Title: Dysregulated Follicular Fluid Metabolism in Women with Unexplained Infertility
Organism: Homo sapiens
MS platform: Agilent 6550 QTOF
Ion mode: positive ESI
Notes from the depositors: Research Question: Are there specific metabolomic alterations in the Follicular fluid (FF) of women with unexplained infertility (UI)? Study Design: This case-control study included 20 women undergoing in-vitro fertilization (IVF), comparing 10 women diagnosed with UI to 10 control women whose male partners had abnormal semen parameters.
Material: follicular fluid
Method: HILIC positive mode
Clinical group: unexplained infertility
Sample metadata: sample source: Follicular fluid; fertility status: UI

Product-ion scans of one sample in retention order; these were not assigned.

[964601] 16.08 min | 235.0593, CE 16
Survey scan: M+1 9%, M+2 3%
102.0870 35
108.9931 51
120.1004 33
123.0787 44
125.0691 40
128.0629 48
135.0079 27
136.9285 33
141.1003 35
159.0452 33
170.0378 38
184.0716 30
187.0927 51
190.0450 42
191.0736 50
199.9845 38
206.0435 33
210.0721 50
213.1318 33
217.0468 37
219.1117 44
226.0607 60
227.1150 62
229.0690 24
230.0960 42
231.0654 43
233.1241 23
235.0582 999

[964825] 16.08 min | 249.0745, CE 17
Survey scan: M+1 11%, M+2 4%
100.0742 272
107.9755 211
108.0429 271
108.9930 225
114.1267 340
116.0689 292
116.1057 141
118.0671 161
118.0842 190
121.0732 118
124.0867 239
134.1310 157
135.0081 170
136.9290 204
142.9475 156
164.9289 231
168.1132 127
168.1449 116
169.0085 189
171.0975 133
191.0995 127
202.0873 136
225.0962 244
229.0999 120
238.1069 348
244.0932 167
246.2438 173
249.0745 999

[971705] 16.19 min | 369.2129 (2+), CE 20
115.0848 365
135.0090 226
155.0797 662
157.0951 352
158.1271 377
169.0952 373
202.0876 244
238.1079 561
260.8587 254
266.1035 898
279.1335 231
281.1496 407
330.1453 999
331.1472 252
344.1603 744
350.1715 497
351.2042 294
360.1545 271
362.1702 417
363.2034 349
364.1875 871
365.1914 238
365.2194 232
367.1369 280
369.2127 466
377.2181 301
379.1967 592
380.1853 373

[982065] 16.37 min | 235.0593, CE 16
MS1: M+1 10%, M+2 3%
102.0903 25
104.9964 28
112.0741 45
118.0812 21
121.0294 54
124.0819 30
126.0994 33
129.9922 76
130.0207 30
130.0445 23
136.9285 16
142.0829 79
142.1539 19
143.0884 32
146.0577 37
155.0779 18
159.0448 77
186.1093 25
193.0570 15
197.1333 23
217.0416 16
218.0510 12
220.0819 16
230.2479 68
230.2672 14
231.2476 44
232.0459 16
235.0596 999

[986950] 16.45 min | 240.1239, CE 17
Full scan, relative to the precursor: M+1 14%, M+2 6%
102.0525 13
102.0900 82
103.0193 18
103.0932 12
107.0586 13
108.0430 21
114.1263 48
116.0691 27
116.9940 13
121.0301 17
124.0856 28
127.0212 21
131.1161 24
135.0081 16
136.9288 24
142.1575 25
159.0446 44
188.0681 13
204.1015 13
217.0490 59
223.9746 20
229.1001 15
231.0613 20
235.0588 999
236.0602 103
237.0583 45
237.2277 17
240.1236 28

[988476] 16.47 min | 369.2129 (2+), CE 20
113.1059 189
115.0850 416
127.0843 290
135.0084 201
141.1006 245
155.0798 473
157.0959 227
169.0952 212
238.1077 619
265.1192 249
266.1021 852
280.1204 203
281.1503 363
330.1442 999
331.1469 245
332.1595 189
344.1606 710
350.1719 435
351.2039 311
360.1562 259
362.1713 540
363.2019 563
364.1871 730
365.2184 186
367.1367 203
369.2151 361
376.1871 211
379.1964 409

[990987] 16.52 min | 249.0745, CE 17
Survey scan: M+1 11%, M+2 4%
100.0739 108
104.1046 136
114.1264 179
116.0680 268
118.0811 109
121.0322 149
124.0856 247
127.0831 118
135.0090 121
142.9436 161
143.1601 143
155.0799 111
159.0429 174
176.0720 309
184.2034 166
188.0712 111
193.0813 172
193.1199 105
202.0845 276
230.0978 204
231.0633 269
235.1012 118
238.1062 282
242.1217 258
242.2789 192
245.0567 131
246.2378 130
249.0733 999

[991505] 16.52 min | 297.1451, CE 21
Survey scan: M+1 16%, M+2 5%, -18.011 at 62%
100.0739 723
106.0846 575
107.0854 366
111.0908 641
113.0696 469
115.0842 512
127.0845 340
135.0077 395
136.9286 465
141.0340 370
141.1005 388
143.1156 510
160.1316 811
171.1099 515
176.0715 999
202.0856 395
208.0580 339
212.0931 568
212.2347 460
229.0960 611
238.1082 904
265.1183 541
267.1330 362
280.1165 699
281.1458 474
284.2942 342
291.1335 816
293.1493 446

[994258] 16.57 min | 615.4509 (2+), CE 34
102.0665 44
133.0849 153
148.0737 25
164.9268 24
174.0895 578
175.0930 72
177.1092 47
188.1038 22
192.1005 59
195.0629 999
196.0663 111
200.1039 28
224.1259 58
236.1243 135
266.1025 24
336.1553 42
365.1836 109
366.1855 26
395.1936 42
397.2083 398
398.2119 97
399.2124 22
436.1929 29
448.1917 170
449.1954 46
607.2581 44
609.2754 214
610.2781 83

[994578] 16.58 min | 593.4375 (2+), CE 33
102.0662 152
111.1153 81
113.0572 50
113.1308 65
115.0868 87
116.1062 74
117.0897 68
124.0787 109
131.0687 100
133.0842 999
134.0890 58
142.9452 65
143.0801 110
155.0807 57
157.0947 65
164.9276 187
177.1093 291
184.1417 73
221.1341 64
266.1057 77
266.8752 63
280.1171 48
337.0059 54
346.8280 89
576.3091 55
578.3249 98
590.3266 57
601.4592 95

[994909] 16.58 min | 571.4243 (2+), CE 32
102.0661 78
115.0842 86
116.1051 71
117.0886 81
124.0799 132
133.0844 999
134.0871 88
141.1013 60
142.9475 72
143.0797 167
155.0966 73
157.0952 71
164.9283 100
169.0947 77
177.1105 235
212.1379 58
266.1030 176
280.1185 72
309.1440 71
337.1389 82
548.3206 60
557.4338 138
560.3093 75
561.3405 57
563.3520 59
565.3083 77
576.3152 64
578.3284 62

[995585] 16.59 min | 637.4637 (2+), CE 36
100.0753 40
102.0664 98
111.1150 86
111.5725 33
113.1309 41
115.0838 62
117.0879 57
124.0800 49
129.0986 46
131.0678 37
133.0845 999
134.0878 99
143.0808 79
164.9275 67
177.1098 265
195.0617 40
198.1221 64
266.1012 92
266.8759 40
278.1865 47
308.2911 51
620.4055 57
633.3671 40
635.3861 64
642.4174 55
642.9142 79
645.4859 101
646.4924 47

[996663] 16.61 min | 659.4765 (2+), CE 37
102.0661 109
105.0682 36
116.1051 100
117.0889 126
124.0792 52
125.1316 48
131.0684 127
133.0840 999
133.5840 41
134.0892 92
141.1002 35
143.0791 47
155.0945 53
164.9310 43
177.1110 198
181.0837 46
221.1349 41
309.2745 67
310.2779 36
311.2912 50
328.8496 35
642.4136 48
645.4868 186
646.4908 94
647.5604 45
649.3707 38
664.4302 70
664.9329 48

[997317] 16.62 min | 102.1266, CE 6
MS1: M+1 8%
100.0372 24
100.0818 101
100.1121 9
102.1263 999

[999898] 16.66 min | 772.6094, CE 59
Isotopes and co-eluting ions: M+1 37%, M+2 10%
107.0810 440
113.0573 416
116.1047 599
117.0878 970
121.1012 787
125.1276 495
132.0813 675
133.0819 518
143.0800 433
163.1106 476
164.9279 830
165.0879 495
183.0999 690
184.0726 999
184.1387 506
190.1211 418
229.1636 476
233.1298 498
248.0918 463
288.8533 488
326.9038 593
365.0380 539
390.8042 420
410.2845 438
424.1254 598
424.7776 814
444.7659 593
462.7332 599

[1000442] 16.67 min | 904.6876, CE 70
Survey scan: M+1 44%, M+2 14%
107.0841 667
109.1005 999
116.0668 623
125.0935 941
133.0625 484
142.9480 770
158.1198 530
176.0695 814
189.1429 538
209.1317 452
223.1288 456
227.1393 629
229.1267 491
241.2334 583
279.1037 497
288.8567 470
294.8305 679
309.2834 542
345.1859 481
390.8047 826
408.8017 658
427.0070 459
548.7069 628
597.2774 575
634.1911 466
659.3798 527
723.7374 457
878.6274 470

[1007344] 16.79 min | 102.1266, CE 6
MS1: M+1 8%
100.0215 6
100.0743 21
100.1086 11
102.1264 999

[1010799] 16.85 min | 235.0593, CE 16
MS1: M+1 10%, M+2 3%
102.0894 113
107.0826 33
108.0410 50
108.9914 27
118.0621 43
122.0225 54
129.1010 24
139.0435 38
144.8858 20
148.0851 36
155.0786 16
159.0425 48
170.0961 21
179.0319 15
182.1636 49
182.8970 49
186.2187 39
192.1385 22
194.9689 23
196.0688 32
201.0954 30
207.0994 26
215.0887 54
217.0459 54
225.1015 29
229.0972 23
231.1131 23
235.0586 999

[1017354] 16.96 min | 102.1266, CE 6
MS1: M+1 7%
100.0287 7
100.0752 45
100.1108 13
102.1265 999

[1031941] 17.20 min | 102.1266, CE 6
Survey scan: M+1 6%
100.0737 16
100.1086 10
102.1263 999

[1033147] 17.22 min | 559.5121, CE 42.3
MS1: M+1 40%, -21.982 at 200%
100.0744 22
113.1056 32
114.0884 27
115.0845 20
123.1158 25
135.0082 45
141.1017 38
143.0797 69
155.0792 37
164.9277 153
169.0951 23
180.9011 31
186.9087 33
221.0178 24
238.1059 30
266.1027 60
267.1104 19
268.0956 22
281.2916 116
282.2766 999
283.2792 155
284.2899 40
288.8585 53
309.3235 67
310.3076 967
311.3105 217
550.6232 29
559.5103 72

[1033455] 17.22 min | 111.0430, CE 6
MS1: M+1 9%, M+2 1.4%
100.0214 19
102.0347 9
102.0518 6
106.0661 8
109.0513 38
109.0785 47
111.0428 999

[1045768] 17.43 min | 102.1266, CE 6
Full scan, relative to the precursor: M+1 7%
100.0364 7
100.0873 11
100.1099 22
102.1266 999

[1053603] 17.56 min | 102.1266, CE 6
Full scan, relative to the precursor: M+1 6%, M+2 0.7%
100.0377 9
100.0807 18
102.1265 999

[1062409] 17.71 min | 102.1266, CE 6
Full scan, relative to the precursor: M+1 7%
100.0745 21
100.1088 8
102.1263 999

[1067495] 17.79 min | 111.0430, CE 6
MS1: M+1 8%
105.0647 6
107.0691 7
107.0871 7
108.0436 40
108.0787 171
109.0505 146
109.0818 38
111.0426 999

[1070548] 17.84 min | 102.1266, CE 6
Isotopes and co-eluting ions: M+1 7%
100.0800 15
102.1264 999

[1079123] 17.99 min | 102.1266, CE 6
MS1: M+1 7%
100.0765 29
102.1267 999

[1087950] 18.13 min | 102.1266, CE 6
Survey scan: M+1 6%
100.0751 23
102.1264 999

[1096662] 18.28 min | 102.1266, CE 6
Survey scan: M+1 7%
102.1265 999
